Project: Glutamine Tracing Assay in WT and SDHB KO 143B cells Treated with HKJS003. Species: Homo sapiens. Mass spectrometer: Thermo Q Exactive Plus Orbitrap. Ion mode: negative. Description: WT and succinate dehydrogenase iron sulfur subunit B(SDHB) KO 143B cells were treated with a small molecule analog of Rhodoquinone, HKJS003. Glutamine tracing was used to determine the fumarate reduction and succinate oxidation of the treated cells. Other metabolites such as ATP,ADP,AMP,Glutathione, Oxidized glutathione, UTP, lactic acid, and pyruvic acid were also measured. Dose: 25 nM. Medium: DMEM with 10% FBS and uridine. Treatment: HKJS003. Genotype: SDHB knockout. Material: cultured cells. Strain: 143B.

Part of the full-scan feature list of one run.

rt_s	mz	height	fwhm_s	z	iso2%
8	85.998	3.6e6	15	-	-
14	146.965	4.2e5	6	-	-
15	75.007	4.4e5	12	-	-
17	105.988	3.8e6	19	-	-
21	166.053	7.5e5	15	-	-
21	89.023	4.3e5	7	-	-
23	105.988	3.3e6	6	-	-
24	146.965	4.2e5	6	-	-
26	85.998	3.5e6	15	-	-
30	91.029	4.9e5	29	-	-
30	118.040	3.8e5	16	-	-
31	106.040	4.5e6	31	-	-
33	157.123	1.8e6	10	-	-
34	116.927	1.1e6	26	-	-
37	166.053	8.0e5	15	-	-
39	85.998	3.1e6	6	-	-
40	75.007	4.6e5	6	-	-
42	106.040	2.8e6	15	-	-
42	157.122	1.9e6	37	-	-
42	93.033	5.0e5	42	-	-
42	129.091	4.1e5	28	-	-
43	116.927	1.1e6	18	-	-
43	89.023	4.7e5	6	-	-
45	166.053	7.9e5	4	-	-
46	85.998	2.7e6	13	-	-
50	89.023	5.0e5	6	-	-
52	106.040	3.1e6	6	-	-
55	109.040	1.1e6	38	-	-
55	166.053	7.5e5	7	-	-
55	91.029	5.4e5	12	-	-
64	75.007	4.1e5	6	-	-
67	166.053	7.9e5	7	-	-
67	129.091	4.1e5	19	-	-
71	106.040	6.5e6	16	1	-
71	107.035	2.3e6	16	-	-
71	132.056	1.3e6	9	1	-
71	145.051	9.5e5	10	1	-
71	91.029	6.1e5	16	1	-
71	120.056	6.0e5	15	1	-
71	131.035	6.0e5	9	-	-
71	130.040	5.0e5	10	-	-
71	118.040	5.0e5	9	-	-
71	157.051	4.6e5	10	-	-
71	171.067	4.5e5	15	-	-
71	134.035	4.4e5	25	-	-
71	105.045	4.3e5	16	-	-
71	75.007	4.3e5	9	-	-
71	82.029	4.3e5	16	-	-
71	148.051	4.2e5	15	-	-
71	121.051	3.9e5	10	-	-
80	106.040	4.2e6	10	-	-
81	116.927	1.0e6	13	-	-
81	93.033	4.7e5	13	-	-
84	166.053	7.7e5	7	-	-
91	115.075	4.0e5	15	-	-
96	89.023	4.3e5	13	-	-
100	89.023	4.0e5	6	-	-
105	166.053	8.3e5	6	-	-
105	146.965	6.8e5	85	-	-
105	163.112	6.8e5	388	-	-
108	89.023	4.5e5	6	-	-
113	773.535	4.1e5	9	1	30
116	885.551	4.5e5	9	1	-
116	75.007	4.3e5	114	-	-
117	473.283	5.9e5	10	1	6
118	265.148	1.3e6	9	1	4
119	269.249	4.1e5	10	-	-
119	281.249	1.8e6	13	1	8
121	253.217	1.7e6	9	1	6
121	248.080	1.1e6	10	1	-
122	818.557	8.9e5	14	1	-
122	241.217	8.6e5	10	1	-
124	227.201	1.8e6	11	1	3
124	820.573	1.4e6	25	1	23
124	374.245	1.2e6	8	1	3
124	846.588	1.1e6	25	1	25
124	792.541	1.0e6	16	1	26
124	225.186	4.9e5	8	1	-
124	352.076	1.1e6	9	1	3
124	236.096	5.6e5	7	1	-
125	157.122	1.6e6	13	-	-
125	199.170	8.8e5	12	1	-
125	213.186	4.3e5	12	1	-
128	429.080	5.2e5	9	1	3
131	763.562	4.7e5	19	1	20
132	106.040	6.1e6	28	-	-
132	157.122	4.1e6	10	-	-
132	107.035	2.1e6	41	-	-
132	83.024	1.6e6	41	-	-
132	92.024	4.5e5	22	-	-
132	329.191	4.1e5	8	1	4
135	192.048	3.2e7	7	1	5
135	333.092	2.0e7	7	1	4
135	289.102	6.5e6	7	1	4
135	582.342	4.2e5	9	-	-
135	667.191	4.5e5	6	1	11
137	396.087	6.3e5	7	1	2
138	556.326	6.2e5	9	1	14
144	129.091	6.4e5	45	1	-
150	285.126	8.2e5	4	1	-
151	129.055	2.5e7	7	1	1
151	115.075	6.6e5	67	1	-
151	236.092	1.2e6	4	1	-
151	526.166	5.5e5	4	1	-
153	202.108	1.3e6	6	1	-
154	80.964	6.8e5	166	-	-
154	116.927	6.6e5	133	-	-
155	107.035	3.4e6	15	1	-
155	132.056	1.9e6	25	1	-
155	157.122	1.8e6	15	-	-
155	145.051	1.4e6	10	1	2
155	91.029	9.2e5	22	1	-
155	131.035	8.4e5	10	-	-
155	130.040	7.2e5	10	-	-
155	134.035	7.0e5	13	-	-
155	157.051	6.3e5	15	1	-
155	105.045	6.0e5	15	-	-
155	107.043	4.7e5	63	-	-
155	186.078	4.4e5	13	-	-
157	83.024	1.9e6	102	-	-
157	148.051	5.8e5	15	-	-
157	136.051	4.7e5	15	-	-
157	122.035	4.1e5	13	-	-
160	166.053	9.0e5	57	-	-
163	192.066	4.2e5	31	-	-
164	146.965	5.8e5	44	-	-
170	157.123	2.0e6	20	-	-
177	106.040	5.1e6	12	-	-
177	115.039	1.7e6	22	1	-
177	91.029	6.1e5	41	-	-
177	89.023	4.9e5	73	-	-
183	134.046	5.2e5	28	1	-
186	132.056	9.6e5	6	-	-
186	166.053	8.7e5	6	-	-
191	157.122	1.9e6	28	-	-
191	190.054	1.1e6	28	-	-
191	89.023	4.8e5	35	-	-
192	121.028	4.9e5	63	-	-
193	135.011	4.7e5	16	1	-
196	166.053	8.4e5	4	-	-
198	353.049	3.2e6	13	1	4
201	115.075	4.2e5	19	-	-
202	166.054	9.1e5	6	-	-
204	115.039	4.1e5	61	-	-
210	106.040	5.6e6	38	-	-
210	132.056	1.2e6	34	-	-
210	166.053	9.5e5	7	-	-
211	146.965	5.2e5	60	-	-
213	454.112	7.8e5	45	1	-
217	183.066	8.4e5	13	-	-
220	166.053	9.2e5	4	-	-
230	82.029	7.2e5	96	-	-
230	136.051	3.9e5	16	-	-
233	168.066	1.4e6	15	1	-
234	106.040	7.0e6	9	-	-
234	89.023	4.2e5	9	-	-
234	115.075	4.2e5	36	-	-
236	132.056	1.5e6	15	-	-
236	91.029	7.6e5	44	-	-
237	129.091	4.0e5	9	-	-
246	111.019	6.0e6	13	1	1
249	89.023	4.5e5	12	-	-
250	106.040	6.0e6	12	-	-
250	157.122	1.8e6	71	-	-
256	134.046	4.4e5	15	1	-
259	87.007	1.5e6	16	1	-
261	132.056	1.2e6	19	-	-
261	166.053	9.2e5	39	-	-
262	220.101	8.2e5	18	-	-
271	218.103	3.3e7	22	1	1
271	281.099	1.1e6	25	1	-
272	106.040	6.0e6	20	-	-
272	240.085	6.4e5	22	1	-
272	146.081	4.2e5	23	-	-
274	83.024	1.4e6	29	-	-
274	437.214	1.3e6	16	1	3
275	132.056	1.7e6	7	-	-
277	88.039	5.1e5	17	-	-
279	307.113	6.6e5	27	1	6
279	82.953	4.4e5	13	-	-
284	89.023	4.8e5	22	-	-
284	136.051	4.1e5	10	1	-
285	106.040	6.6e6	12	-	-
285	112.050	7.5e5	20	-	-
285	130.050	4.0e5	20	-	-
287	181.050	1.4e6	16	1	-
288	462.174	4.9e5	10	-	-
289	157.122	1.8e6	16	-	-
289	80.964	7.4e5	224	-	-
291	130.040	7.0e5	33	-	-
292	107.035	3.6e6	43	-	-
292	83.024	2.0e6	32	-	-
292	132.056	1.9e6	30	-	-
292	190.071	1.2e6	17	1	-
292	135.970	1.1e6	109	-	-
292	91.029	9.1e5	16	1	-
292	147.044	8.9e5	9	-	-
292	82.029	7.4e5	53	-	-
292	92.024	7.0e5	49	-	-
292	89.023	5.3e5	9	-	-
292	136.051	4.9e5	11	-	-
294	164.071	2.5e7	14	1	-
294	279.039	9.1e5	13	-	-
295	243.062	7.0e6	16	1	1
295	306.058	3.8e6	16	1	2
295	111.019	3.3e6	19	1	-
295	408.142	2.2e6	13	1	3
295	116.927	4.0e5	36	-	-
295	555.239	3.9e5	15	1	5
300	115.075	4.5e5	53	-	-
300	136.051	4.4e5	9	-	-
301	89.023	6.5e6	4	-	-
305	89.023	5.0e7	6	-	-
307	94.979	3.4e6	118	-	-
307	166.053	9.6e5	55	-	-
308	136.051	5.0e5	12	-	-
308	160.061	4.0e5	20	-	-
310	106.040	8.4e6	16	-	-
310	132.056	1.7e6	6	-	-
311	89.023	1.2e8	7	-	-
313	91.029	6.3e5	6	-	-
314	130.086	3.3e6	6	-	-
314	186.045	1.9e6	13	1	28
314	89.018	5.2e5	12	-	-
315	187.041	7.7e6	13	1	1
315	146.965	8.0e5	7	-	-
317	89.023	1.4e8	7	1	1
317	90.026	4.9e6	17	-	-
318	131.090	1.1e6	6	-	-
318	87.008	7.2e5	20	-	-
318	92.033	3.9e5	13	-	-
320	89.026	8.7e5	13	-	-
321	130.040	5.4e5	4	-	-
323	146.965	1.6e6	13	-	-
323	76.969	6.8e5	95	-	-
324	130.086	3.1e7	19	1	-
325	106.040	1.4e7	6	-	-
325	107.035	6.2e6	13	1	-
325	132.056	3.1e6	6	-	-
325	145.051	2.9e6	10	1	-
325	83.024	2.5e6	14	1	-
325	131.035	2.0e6	9	-	-
325	91.029	1.5e6	13	-	-
325	118.040	1.3e6	10	1	-
325	171.067	1.3e6	10	-	-
325	157.051	1.3e6	10	-	-
325	134.035	1.3e6	10	1	4
325	148.051	1.2e6	13	1	-
325	120.056	1.2e6	10	1	-
325	92.024	1.1e6	14	-	-
325	122.035	1.0e6	13	-	-
325	82.029	9.9e5	17	-	-
325	121.051	9.7e5	14	-	-
325	136.050	9.4e5	4	-	-
325	163.062	9.4e5	7	1	-
325	159.067	9.0e5	13	1	-
325	105.045	8.9e5	14	-	-
325	90.008	7.8e5	7	-	-
325	147.067	7.3e5	13	-	-
325	150.066	7.1e5	14	-	-
325	123.055	6.9e5	124	-	-
325	175.062	6.8e5	9	-	-
325	124.051	6.5e5	14	-	-
325	162.066	6.1e5	10	-	-
325	82.040	6.0e5	20	-	-
325	108.019	5.7e5	7	-	-
325	189.078	5.4e5	13	-	-
325	172.062	5.4e5	7	-	-
325	198.078	5.4e5	10	-	-
325	144.056	5.3e5	7	-	-
325	110.035	4.8e5	112	-	-
325	187.062	4.6e5	7	-	-
325	95.024	4.6e5	13	-	-
325	99.019	4.6e5	94	-	-
325	146.071	4.6e5	10	-	-
325	160.051	4.4e5	7	-	-
325	177.077	4.0e5	11	-	-
325	210.078	3.8e5	6	-	-
327	89.023	4.3e7	6	-	-
327	186.078	7.6e5	13	-	-
327	173.082	4.0e5	10	-	-
328	131.090	1.8e6	7	-	-
333	115.039	4.1e5	78	-	-
333	133.045	4.1e5	6	-	-
334	157.122	2.1e6	53	-	-
336	128.034	6.9e6	7	-	-
336	224.094	5.7e6	17	1	1
337	133.051	1.4e6	9	-	-
337	133.045	8.2e5	4	-	-
338	135.970	9.5e5	130	-	-
340	134.048	1.9e7	16	-	-
340	106.040	8.4e6	7	-	-
340	128.034	8.1e6	6	1	9
340	156.030	4.2e5	17	-	-
343	130.086	2.7e7	16	1	-
344	131.083	5.0e6	34	1	-
344	148.043	4.2e6	6	-	-
346	208.028	7.2e5	14	1	-
347	130.040	5.2e5	6	-	-
348	149.046	5.5e5	24	-	-
350	322.009	3.8e5	14	-	-
351	203.082	4.1e6	14	1	-
351	157.122	2.0e6	9	-	-
353	194.083	1.3e6	14	-	-
354	225.064	4.4e5	16	1	-
357	107.035	3.6e6	20	-	-
357	98.023	6.1e5	118	-	-
359	116.034	5.8e5	16	-	-
360	146.045	5.1e6	16	1	-
364	89.023	6.5e6	12	-	-
364	166.053	9.6e5	7	-	-
364	137.035	5.8e5	25	-	-
370	106.040	8.6e6	6	-	-
370	76.969	7.2e5	48	-	-
373	136.050	6.3e5	46	-	-
376	115.039	4.6e5	51	-	-
377	243.062	6.2e5	13	1	2
382	76.969	6.6e5	6	-	-
382	81.044	4.4e5	105	-	-
383	132.056	2.5e6	45	-	-
383	83.024	1.9e6	65	1	-
383	82.029	7.7e5	56	-	-
383	136.051	7.3e5	17	-	-
385	89.023	4.9e6	19	-	-
385	151.025	2.1e6	16	1	-
388	157.122	2.0e6	33	-	-
389	107.035	4.5e6	25	-	-
389	76.969	7.8e5	7	-	-
393	116.071	1.8e7	16	1	1
393	157.122	2.1e6	27	-	-
393	117.068	1.5e6	12	1	-
393	172.957	1.2e6	80	-	-
396	136.051	5.3e5	6	-	-
398	76.969	7.3e5	16	-	-
398	115.039	4.7e5	9	-	-
402	119.072	7.8e5	6	-	-
403	136.051	6.9e5	9	-	-
405	106.040	9.3e6	22	-	-
405	132.056	2.0e6	16	-	-
405	91.029	1.1e6	16	-	-
405	121.028	3.9e5	78	-	-
408	114.055	3.4e6	14	1	-
408	119.072	1.4e6	6	-	-
409	120.069	1.1e6	14	-	-
409	212.023	6.7e5	14	-	-
409	399.097	5.5e5	12	1	9
411	180.066	2.3e7	14	1	1
411	383.123	3.8e6	12	1	3
411	354.032	1.3e6	14	1	6
411	265.044	1.0e6	14	1	-
411	93.033	5.6e5	348	-	-
411	586.180	4.2e5	11	1	8
411	405.105	4.8e5	17	-	-
412	107.035	5.7e6	33	-	-
412	109.040	2.9e6	120	1	-
412	132.056	2.8e6	23	1	4
412	83.024	1.9e6	45	-	-
412	118.040	1.2e6	26	1	-
412	121.051	1.1e6	26	-	-
412	130.040	1.0e6	27	-	-
412	107.043	7.9e5	85	-	-
412	202.073	4.4e5	7	-	-
412	173.046	4.2e5	27	-	-
415	202.048	1.2e6	23	-	-
418	135.044	4.2e5	46	-	-
421	91.029	9.1e5	9	1	-
421	136.051	5.3e5	7	-	-
424	166.053	8.3e5	19	-	-
424	76.969	7.5e5	43	-	-
425	121.028	4.9e5	27	-	-
431	135.029	5.9e6	16	1	-
431	91.029	9.9e5	4	-	-
432	136.051	7.0e5	29	-	-
434	323.079	5.7e5	10	1	3
437	164.038	4.4e5	17	-	-
438	92.927	7.0e5	6	-	-
438	94.924	5.5e5	6	-	-
438	195.810	3.9e5	16	-	-
439	367.105	1.3e6	12	1	3
439	197.807	5.1e5	16	-	-
441	215.032	1.8e7	13	1	35
441	167.020	4.5e6	12	1	-
441	179.055	1.4e6	14	1	-
442	134.894	7.7e5	33	-	-
442	80.916	6.4e5	16	-	-
444	283.030	1.8e6	10	1	3
444	319.007	8.7e5	10	1	44
444	91.029	6.9e5	9	-	-
444	361.008	6.9e5	8	1	8
444	122.035	6.3e5	12	-	-
444	78.918	5.0e5	17	-	-
444	282.034	4.8e5	10	-	-
444	93.008	4.0e5	12	-	-
446	245.043	5.2e6	9	1	2
447	208.934	3.5e6	14	-	-
447	163.839	2.0e6	25	-	-
447	165.837	1.9e6	25	-	-
447	164.839	1.5e6	20	-	-
447	210.931	1.5e6	13	-	-
447	162.842	1.5e6	22	-	-
